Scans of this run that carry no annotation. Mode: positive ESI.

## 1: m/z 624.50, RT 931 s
610.1838	100
355.0708	80
611.1849	54
612.1854	53
613.3359	33
616.4677	31
613.1778	30
605.3487	24
601.3278	22
356.0686	21

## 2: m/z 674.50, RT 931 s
280.2618	100
651.3658	80
652.3394	69
663.3269	56
657.3304	53
654.3581	52
653.3416	51
337.2355	49
429.0915	47
341.0180	43

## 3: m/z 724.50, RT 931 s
337.2309	100
398.2436	79
353.2033	70
701.3734	49
409.1545	47
720.4330	47
710.4398	47
704.4388	46
711.4060	41
722.4390	40

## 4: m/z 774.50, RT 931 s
414.2151	100
769.3041	60
764.3445	36
729.3223	28
415.2193	27
759.2412	25
398.2418	22
376.2636	21
770.3167	19
765.3514	17

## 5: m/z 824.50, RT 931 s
429.2439	100
803.5236	57
430.2486	41
808.3704	37
414.2183	36
815.4378	36
813.4931	34
819.4651	33
805.3867	30
413.2679	30

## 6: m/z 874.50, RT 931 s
851.4127	100
650.5190	88
865.1553	85
864.8477	85
859.4748	77
853.4743	74
861.4450	69
553.2661	68
871.5656	64
859.3895	64

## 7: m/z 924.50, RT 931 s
921.4598	100
915.5252	97
910.4477	79
515.2968	72
702.3412	67
919.5015	67
914.4928	61
908.2421	60
906.2527	59
553.2545	57

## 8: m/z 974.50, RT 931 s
694.3662	100
956.5104	91
959.1078	90
959.4446	88
416.2121	87
971.5991	75
970.9075	75
947.6136	74
702.3444	73
971.8322	70

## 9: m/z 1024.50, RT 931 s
416.2146	100
702.3533	90
1014.4746	62
1020.0602	59
1010.6289	49
1014.1873	41
1016.4285	40
288.1593	38
248.1272	37
1019.5238	36

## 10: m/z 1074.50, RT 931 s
1057.1708	100
1060.2198	85
1058.4839	85
416.2158	77
248.1232	76
1055.6761	75
1063.1171	75
1066.6063	73
1053.4059	70
1059.6185	70

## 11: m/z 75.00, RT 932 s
59.0508	100
53.0026	19
61.0290	14
69.0438	11
56.0487	10
60.0812	8
70.0659	6
60.0540	5
58.8804	5
72.0443	4

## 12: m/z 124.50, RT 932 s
118.0867	100
58.0650	71
73.0650	40
59.0488	37
65.0384	36
121.0273	32
59.0730	27
108.0813	18
77.0396	16
72.0810	16

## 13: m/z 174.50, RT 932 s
149.0232	100
158.1529	89
135.0421	71
105.0670	49
170.0951	34
121.0987	34
91.0530	32
149.1184	31
169.0835	30
135.1033	30

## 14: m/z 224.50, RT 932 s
149.0241	100
205.1579	98
214.2517	93
220.1815	38
159.0651	37
165.0535	24
209.1567	23
81.0690	22
219.1744	22
158.0265	21

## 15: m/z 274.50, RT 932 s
149.0238	100
256.2993	42
150.0260	17
257.3019	9
205.0861	6
121.0273	5

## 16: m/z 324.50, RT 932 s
279.2341	100
307.2495	67
312.3309	36
295.2257	35
59.0491	30
277.2186	30
314.3391	24
280.2359	20
173.1541	17
98.9839	15

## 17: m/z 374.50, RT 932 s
358.2978	100
353.2118	34
359.3008	26
302.1869	24
85.0289	20
268.2646	16
293.1872	16
351.1940	16
355.2648	13
149.0240	11

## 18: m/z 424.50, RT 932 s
414.2175	100
415.2183	37
417.2649	31
376.2599	27
416.2163	19
391.2832	17
257.0705	15
373.2765	14
409.1636	13
418.2669	12

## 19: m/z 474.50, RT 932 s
429.3013	100
430.3062	33
445.1232	21
341.0207	19
467.1438	19
447.3122	14
429.0927	12
177.0391	12
465.3159	11
446.1229	9

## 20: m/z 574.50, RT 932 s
553.2642	100
565.3475	67
564.3647	64
571.3228	53
559.2905	35
563.3340	34
533.1512	33
557.2426	32
367.3343	30
556.4194	24

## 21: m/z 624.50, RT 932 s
610.1828	100
611.1877	65
355.0710	61
612.1835	51
613.3295	43
616.4691	33
615.3328	27
356.0752	23
613.1859	23
601.3230	18

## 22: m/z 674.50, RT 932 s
652.3255	100
671.3337	75
669.3211	58
651.3808	57
657.3378	57
298.2731	56
429.0902	54
341.0199	50
280.2634	49
662.3907	45

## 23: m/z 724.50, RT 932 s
337.2360	100
398.2418	70
353.2072	69
722.4265	58
709.3084	56
718.3705	55
703.4020	54
709.4391	49
705.3799	47
429.2393	44

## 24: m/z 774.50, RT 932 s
414.2182	100
769.3068	64
764.3497	54
415.2195	34
729.3128	31
763.3923	30
398.2407	23
765.3678	23
730.3084	19
770.3156	18

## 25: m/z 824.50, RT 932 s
429.2424	100
810.3872	43
807.3901	42
819.5137	41
414.2160	38
801.4849	38
801.4166	36
819.3178	35
430.2440	32
813.4114	31

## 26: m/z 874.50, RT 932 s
860.4052	100
855.4635	100
859.3124	92
858.4335	89
870.5096	84
857.4409	84
416.2169	78
865.3050	78
867.5074	73
864.6566	67

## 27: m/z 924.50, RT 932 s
922.5259	100
915.3800	76
917.3115	76
922.0174	71
914.5493	69
515.3083	67
911.5238	66
908.5119	66
904.4127	64
537.3035	64

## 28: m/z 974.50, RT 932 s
965.5251	100
416.2143	78
959.5333	73
954.4590	59
963.4584	51
969.4682	47
963.5102	47
120.0802	46
953.5088	44
398.2153	43

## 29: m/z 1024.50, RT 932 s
702.3464	100
1004.6042	95
416.2173	88
1013.5834	86
1002.5404	73
1021.4885	71
1001.6239	66
1009.5612	63
1004.3000	63
1002.6511	63

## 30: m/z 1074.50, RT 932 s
1054.5369	100
1051.2021	100
1057.5609	86
1053.5935	81
1055.3046	75
416.2108	74
1053.4498	69
1054.1515	69
1057.4409	63
1062.5680	61

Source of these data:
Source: Homo sapiens
Instrument: TripleTOF 5600+
Method: SWATH positive mode
Clinical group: NASH with hepatocellular carcinoma
Material: serum
Title: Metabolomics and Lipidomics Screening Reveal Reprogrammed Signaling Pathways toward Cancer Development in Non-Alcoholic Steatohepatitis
